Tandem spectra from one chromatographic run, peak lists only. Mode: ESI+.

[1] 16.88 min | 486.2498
(486.253 999)
(196.080 137)
(380.213 95)
(424.195 76)
(120.083 54)
(424.221 50)

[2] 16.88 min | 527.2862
(219.147 999)
(247.143 935)
(281.148 759)
(120.081 661)
(346.211 372)
(72.083 233)
(182.081 163)
(199.146 101)
(171.149 87)
(136.076 80)
(165.053 79)
(301.189 71)
(380.218 67)
(235.145 42)
(525.598 31)
(390.222 21)
(103.057 20)

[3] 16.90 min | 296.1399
(169.075 999)
(268.137 158)
(296.143 139)
(268.155 132)
(171.095 84)
(168.070 52)
(149.015 39)
(115.053 35)

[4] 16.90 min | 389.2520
(356.066 999)
(268.001 845)
(251.972 195)
(250.966 117)
(222.927 110)
(209.104 107)
(129.057 84)
(248.988 78)
(223.060 74)
(207.031 71)
(74.050 64)
(282.067 62)

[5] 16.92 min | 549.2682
(549.275 999)
(386.213 162)
(386.197 104)
(287.134 78)
(340.202 34)
(142.060 16)
(287.150 16)

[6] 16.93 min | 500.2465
(482.297 999)
(276.138 578)
(120.084 564)
(197.129 150)
(307.090 141)
(84.048 25)

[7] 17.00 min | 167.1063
(84.957 999)
(167.104 915)
(138.064 662)
(68.997 662)
(99.044 335)
(71.952 285)
(152.074 220)
(55.958 96)
(56.968 90)
(57.037 30)
(125.982 22)
(109.027 21)

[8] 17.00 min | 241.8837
(141.962 999)
(97.974 350)
(110.988 186)
(134.885 154)
(98.976 132)
(53.944 130)
(56.943 100)
(200.853 63)
(79.059 39)

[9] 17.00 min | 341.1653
(295.121 999)
(296.131 763)
(293.106 150)
(165.074 145)
(152.059 108)
(181.070 68)
(293.092 43)
(183.121 34)
(296.109 22)

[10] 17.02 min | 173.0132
(90.904 999)
(76.024 260)
(56.947 252)
(55.935 223)
(131.931 222)
(62.986 167)
(72.941 120)
(71.061 119)
(90.975 117)
(69.043 117)
(88.008 99)
(71.928 89)
(103.031 71)
(62.982 42)
(84.961 32)
(71.954 30)

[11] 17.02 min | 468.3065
(468.301 999)
(156.076 411)
(110.071 227)
(339.132 47)
(275.061 28)
(93.047 17)

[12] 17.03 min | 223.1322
(207.031 999)
(190.999 794)
(162.971 146)
(164.986 114)
(189.021 107)
(118.997 82)
(133.013 81)
(160.955 77)
(73.048 74)
(178.964 46)
(149.025 42)
(175.973 38)
(115.004 37)
(209.013 32)
(178.995 27)

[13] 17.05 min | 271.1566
(198.090 999)
(188.107 576)
(128.064 417)
(84.081 385)
(254.167 365)
(141.069 317)
(153.067 220)
(155.083 158)
(142.079 152)
(115.052 109)
(69.073 106)
(104.048 104)
(143.095 91)
(186.080 35)
(170.086 33)
(55.940 29)

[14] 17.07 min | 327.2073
(98.984 999)
(198.087 428)
(140.109 341)
(327.206 319)
(152.059 257)
(240.126 248)
(215.026 235)
(229.112 194)
(153.073 178)
(80.973 173)
(251.053 152)
(250.146 152)
(242.145 149)
(233.037 147)
(152.068 118)
(142.128 115)
(77.037 84)
(233.022 49)
(200.116 45)

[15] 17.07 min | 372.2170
(268.002 999)
(372.217 800)
(356.066 485)
(267.000 360)
(251.964 350)
(73.048 284)
(249.989 158)
(250.969 151)
(223.935 146)
(355.097 114)
(282.044 110)
(266.020 107)
(328.193 96)
(74.051 84)
(149.040 71)
(248.990 65)
(129.059 64)
(281.052 59)
(269.984 57)
(222.944 53)
(205.018 42)
(265.026 42)

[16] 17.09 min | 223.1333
(191.001 999)
(207.031 986)
(162.967 129)
(164.985 110)
(133.013 105)
(160.954 90)
(189.024 82)
(118.997 82)
(73.048 60)
(209.009 59)
(175.979 58)
(75.027 54)
(205.117 51)
(115.002 50)
(176.982 39)
(178.962 37)
(132.918 34)
(137.009 31)
(149.021 27)
(189.092 20)

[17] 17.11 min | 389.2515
(389.256 999)
(356.079 158)
(268.000 121)
(73.049 69)
(281.050 45)
(249.996 42)
(207.026 29)
(207.039 29)
(130.066 23)
(266.990 22)
(250.958 21)
(250.970 16)
(101.056 13)

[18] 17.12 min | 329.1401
(98.984 999)
(263.073 256)
(217.091 175)
(115.056 127)
(84.961 109)
(217.082 87)
(107.047 41)

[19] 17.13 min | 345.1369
(261.078 999)
(233.081 657)
(219.065 459)
(299.152 345)
(327.046 321)
(145.088 267)
(174.066 234)
(170.112 202)
(151.074 191)
(191.073 187)
(186.063 181)
(317.143 158)
(303.083 154)
(124.111 148)
(274.137 147)
(155.065 110)
(153.071 110)
(226.872 100)
(193.089 92)
(107.043 92)
(171.094 87)
(156.088 83)

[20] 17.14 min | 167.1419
(84.960 999)
(71.955 396)
(81.072 109)
(56.966 68)
(133.017 35)
(56.970 34)
(55.959 34)
(77.037 27)

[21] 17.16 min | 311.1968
(197.081 999)
(169.082 750)
(252.128 595)
(156.080 553)
(168.079 526)
(158.094 428)
(206.125 391)
(159.101 300)
(157.083 299)
(167.073 264)
(144.079 245)
(129.074 155)
(196.068 143)
(145.081 123)
(145.091 123)
(128.060 116)
(234.097 104)
(234.117 104)
(130.063 58)
(255.164 54)
(196.078 48)
(170.088 44)

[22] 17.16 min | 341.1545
(152.061 999)
(229.026 728)
(265.056 618)
(247.045 477)
(226.083 381)
(154.067 251)
(151.050 249)
(165.066 195)
(156.077 190)
(153.007 188)
(139.017 179)
(65.039 163)
(183.109 137)
(168.083 131)
(148.072 62)

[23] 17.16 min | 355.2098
(310.160 999)
(196.077 479)
(165.071 406)
(266.995 283)
(73.048 281)
(267.012 212)
(168.085 181)
(158.104 176)
(91.053 165)
(216.120 164)
(158.095 163)
(207.065 161)
(310.141 148)
(156.079 108)
(166.072 108)
(355.211 105)
(152.059 103)
(309.147 98)
(128.060 95)
(250.956 91)
(225.019 84)
(144.082 67)

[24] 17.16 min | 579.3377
(301.147 999)
(267.113 694)
(221.100 544)
(561.313 335)
(561.275 223)
(303.090 164)
(249.101 149)

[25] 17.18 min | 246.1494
(121.064 999)
(77.040 590)
(93.069 299)
(103.059 222)
(91.054 139)
(81.072 131)
(55.023 81)
(110.059 77)
(51.032 52)
(103.050 37)

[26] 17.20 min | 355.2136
(310.152 999)
(267.003 927)
(168.078 334)
(158.092 324)
(127.090 291)
(73.054 242)
(182.088 209)
(196.082 144)
(309.136 91)
(222.933 77)
(73.045 44)

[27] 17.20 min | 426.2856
(72.083 999)
(118.087 609)
(408.281 309)
(121.068 168)
(55.056 151)
(133.094 147)
(408.229 103)
(408.300 103)
(81.073 69)

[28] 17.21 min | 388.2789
(266.999 999)
(355.070 792)
(250.975 545)
(281.054 310)
(73.049 272)
(248.984 252)
(355.052 158)
(146.121 102)
(101.060 101)
(371.088 97)
(355.094 95)
(198.114 95)
(129.056 86)
(147.067 82)
(249.000 80)
(180.106 68)
(178.967 67)
(170.116 66)
(152.112 62)
(72.080 57)
(268.972 55)
(265.026 55)

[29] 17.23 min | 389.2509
(389.255 999)
(267.996 171)
(267.001 150)
(281.052 77)
(251.956 73)
(73.046 66)
(356.065 46)
(249.984 39)
(356.078 35)
(315.125 33)
(372.109 24)
(371.124 24)
(133.018 21)
(74.048 21)
(111.038 19)
(251.970 15)
(250.971 10)
(111.048 6)

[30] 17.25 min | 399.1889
(399.183 999)
(252.119 416)
(307.146 107)
(71.087 106)
(139.031 24)

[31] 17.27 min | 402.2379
(144.080 999)
(216.141 391)
(172.114 378)
(182.098 262)
(141.102 162)
(168.081 160)
(167.074 142)
(358.197 134)
(339.170 130)
(170.092 120)
(130.069 101)
(153.067 87)
(187.116 72)
(180.075 71)
(180.085 47)
(318.163 32)
(293.158 30)
(204.990 25)
(149.023 22)
(143.070 21)

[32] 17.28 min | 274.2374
(201.044 999)
(72.083 739)
(118.084 206)
(173.050 187)
(148.968 173)
(77.045 104)
(186.092 97)
(57.059 72)
(171.040 62)
(158.892 60)
(132.904 55)
(128.058 54)
(55.062 53)
(55.056 53)
(84.961 22)
(79.060 21)

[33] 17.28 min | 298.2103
(184.114 999)
(282.056 575)
(249.989 379)
(266.014 354)
(282.042 345)
(191.999 301)
(207.030 131)
(266.030 112)
(208.046 99)
(110.975 96)
(74.055 79)
(208.031 66)
(128.068 52)
(84.963 42)
(197.130 32)
(182.111 31)

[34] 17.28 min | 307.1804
(278.146 999)
(290.163 645)
(121.064 344)
(82.992 282)
(307.177 278)
(163.040 230)
(144.083 186)
(135.083 180)
(170.101 151)
(169.086 151)
(146.862 140)
(140.978 138)
(64.980 125)
(113.869 124)
(110.972 122)
(98.975 115)
(220.853 115)
(77.040 102)
(173.065 102)
(233.164 59)
(57.038 58)
(143.070 46)

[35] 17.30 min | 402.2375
(402.239 999)
(144.079 705)
(172.111 535)
(170.097 443)
(180.082 122)
(144.089 109)
(141.108 108)
(243.143 71)
(193.130 63)

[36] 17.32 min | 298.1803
(298.182 999)
(184.112 656)
(282.052 329)
(192.004 240)
(249.989 158)
(282.066 141)
(266.020 128)
(265.027 73)
(214.154 65)
(191.005 62)
(142.083 53)
(250.003 53)
(128.060 51)
(121.991 49)
(211.070 49)
(203.840 48)
(266.032 18)
(206.024 16)

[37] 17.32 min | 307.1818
(278.158 999)
(290.161 423)
(121.062 257)
(160.076 148)
(57.071 144)
(157.089 110)
(156.084 110)
(154.064 73)
(112.994 62)
(143.061 35)
(84.961 27)

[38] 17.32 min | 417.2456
(417.246 999)
(354.200 502)
(180.083 119)

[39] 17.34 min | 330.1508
(330.150 999)
(270.130 187)
(270.109 123)
(254.114 80)
(284.142 63)
(269.131 62)
(247.899 59)
(231.143 57)
(230.883 57)
(244.108 39)
(191.007 35)
(243.103 30)
(98.984 25)

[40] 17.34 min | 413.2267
(367.218 999)
(301.147 656)
(367.159 370)
(369.177 239)
(367.175 239)
(189.024 128)
(169.077 121)
(367.144 119)
(338.185 114)
(301.126 108)

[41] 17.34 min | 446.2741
(277.216 999)
(342.023 386)
(295.222 378)
(200.102 222)
(428.238 195)
(428.270 195)
(228.101 190)
(341.012 116)
(410.254 64)
(147.066 59)
(70.031 53)
(241.188 49)
(179.145 42)
(175.110 42)
(165.133 40)

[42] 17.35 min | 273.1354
(182.080 999)
(181.073 831)
(182.092 666)
(154.059 612)
(244.090 578)
(173.962 488)
(181.087 332)
(131.048 141)
(84.076 113)
(77.040 108)

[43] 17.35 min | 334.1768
(288.169 999)
(218.088 129)
(217.075 92)
(186.118 68)
(171.058 65)
(288.144 63)
(189.074 51)
(160.110 47)
(216.080 37)
(214.130 27)
(161.091 24)

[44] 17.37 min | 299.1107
(283.059 999)
(267.001 943)
(250.991 610)
(283.045 356)
(207.017 249)
(207.032 221)
(193.011 107)
(69.074 96)
(57.076 87)
(81.070 69)
(299.112 67)
(55.938 29)

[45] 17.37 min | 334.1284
(288.171 999)
(217.086 104)
(214.121 103)
(216.069 35)
(186.119 32)

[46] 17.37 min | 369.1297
(323.196 999)
(305.185 743)
(84.082 559)
(278.176 480)
(260.162 323)
(232.170 265)
(287.172 222)
(162.092 183)
(150.093 112)
(176.100 93)
(278.136 87)
(175.082 69)
(234.181 67)
(351.159 65)
(259.175 56)
(208.104 50)
(148.075 42)
(222.104 39)
(207.105 38)
(56.050 29)
(56.057 29)
(261.201 28)

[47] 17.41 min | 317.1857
(142.124 999)
(317.190 906)
(225.108 832)
(190.127 317)
(162.130 211)
(224.111 186)
(183.110 168)
(174.119 164)
(190.116 117)
(168.073 54)
(141.075 49)
(82.068 37)

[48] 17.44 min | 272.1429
(272.141 999)
(256.114 196)
(243.104 168)
(244.110 100)
(242.091 67)
(270.130 42)
(202.074 36)
(228.091 35)
(156.890 28)
(167.073 25)
(254.095 23)
(84.960 23)
(151.053 22)
(230.100 21)
(203.078 19)
(192.078 19)
(241.096 18)
(139.054 17)
(240.087 15)
(165.057 14)
(112.899 13)
(154.064 13)

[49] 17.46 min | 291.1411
(245.144 999)
(227.128 705)
(144.087 561)
(84.962 353)
(273.124 351)
(129.066 338)
(143.093 254)
(159.092 215)
(150.100 208)
(226.118 192)
(127.049 192)
(173.088 168)
(79.053 151)
(130.068 145)
(143.080 102)
(91.058 81)
(201.103 60)
(201.115 60)
(172.076 56)
(129.061 48)
(128.062 48)

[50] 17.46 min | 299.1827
(283.051 999)
(250.984 991)
(207.017 674)
(267.020 460)
(257.130 451)
(253.145 398)
(209.026 362)
(283.037 316)
(283.064 316)
(267.006 204)
(257.150 100)
(112.991 66)

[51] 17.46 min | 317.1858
(190.118 999)
(119.071 753)
(142.122 370)
(289.196 352)
(172.115 91)
(157.082 86)
(118.068 75)
(91.058 66)

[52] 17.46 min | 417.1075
(385.091 999)
(313.104 693)
(385.073 615)
(91.039 75)

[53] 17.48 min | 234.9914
(148.912 999)
(130.901 562)
(72.939 168)
(85.083 121)
(57.073 49)

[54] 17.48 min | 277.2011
(157.050 999)
(115.037 542)
(214.090 228)
(111.009 205)
(68.998 194)
(141.069 185)
(112.994 165)
(57.037 117)
(144.869 94)
(84.961 36)

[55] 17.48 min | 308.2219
(308.219 999)
(290.208 700)
(136.075 187)
(192.137 139)
(122.061 112)
(262.214 105)
(179.129 85)
(123.069 49)
(150.088 43)
(137.082 39)
(178.123 33)
(94.066 23)
(206.158 22)
(93.061 20)
(162.092 20)
(148.078 19)
(190.125 18)
(109.045 16)
(204.143 15)

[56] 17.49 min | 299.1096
(283.055 999)
(250.984 410)
(211.067 177)
(193.014 169)
(180.990 164)
(209.039 132)
(257.140 98)
(225.080 91)
(212.019 89)
(84.960 84)
(71.050 77)
(185.884 42)

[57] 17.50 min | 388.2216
(267.001 999)
(355.071 971)
(250.964 239)
(73.048 211)
(201.103 204)
(281.054 195)
(158.058 143)
(129.055 119)
(371.106 118)
(207.037 105)
(111.043 103)
(147.062 102)
(371.083 86)
(222.949 78)
(250.982 72)
(192.976 70)
(248.991 67)
(101.060 63)
(144.083 63)
(268.974 55)
(388.221 45)
(265.013 42)

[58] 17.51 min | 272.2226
(156.893 999)
(256.111 613)
(112.893 271)
(72.084 271)
(153.093 237)
(84.960 235)
(243.105 99)
(183.076 86)

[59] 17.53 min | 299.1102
(299.112 999)
(250.986 667)
(271.076 377)
(73.047 369)
(257.130 305)
(283.043 283)
(283.054 280)
(248.982 243)
(267.024 222)
(207.014 191)
(193.002 190)
(204.997 109)
(283.030 96)
(118.920 83)
(209.024 55)
(207.028 55)
(84.957 53)
(55.939 28)
(203.085 27)
(113.962 20)
(86.095 18)
(84.963 18)

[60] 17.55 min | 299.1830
(299.184 999)
(250.980 549)
(283.054 428)
(281.051 232)
(283.046 194)
(205.001 132)
(181.000 124)
(267.007 113)
(267.028 113)
(257.141 111)
(192.996 96)
(143.078 83)
(73.048 39)
(206.999 33)

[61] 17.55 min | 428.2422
(428.247 999)
(207.107 328)
(322.222 193)
(223.101 160)
(366.191 51)
(72.078 46)

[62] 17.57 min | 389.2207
(356.077 999)
(267.997 740)
(267.007 500)
(251.969 423)
(372.104 405)
(282.048 356)
(73.050 262)
(389.219 234)
(207.027 225)
(250.963 151)
(356.046 144)
(74.049 99)
(149.042 93)
(148.070 93)
(252.949 91)
(134.013 66)
(301.133 66)
(67.055 63)
(250.970 61)
(223.057 57)
(170.085 50)
(150.048 47)

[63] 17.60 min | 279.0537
(149.023 999)
(159.010 203)
(201.047 140)
(121.029 77)
(161.027 50)
(65.040 39)
(93.036 32)

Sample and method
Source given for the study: vinegar
Acquired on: Agilent 5977B,  TripleTOF5600
Material: commercial vinegar
Dataset: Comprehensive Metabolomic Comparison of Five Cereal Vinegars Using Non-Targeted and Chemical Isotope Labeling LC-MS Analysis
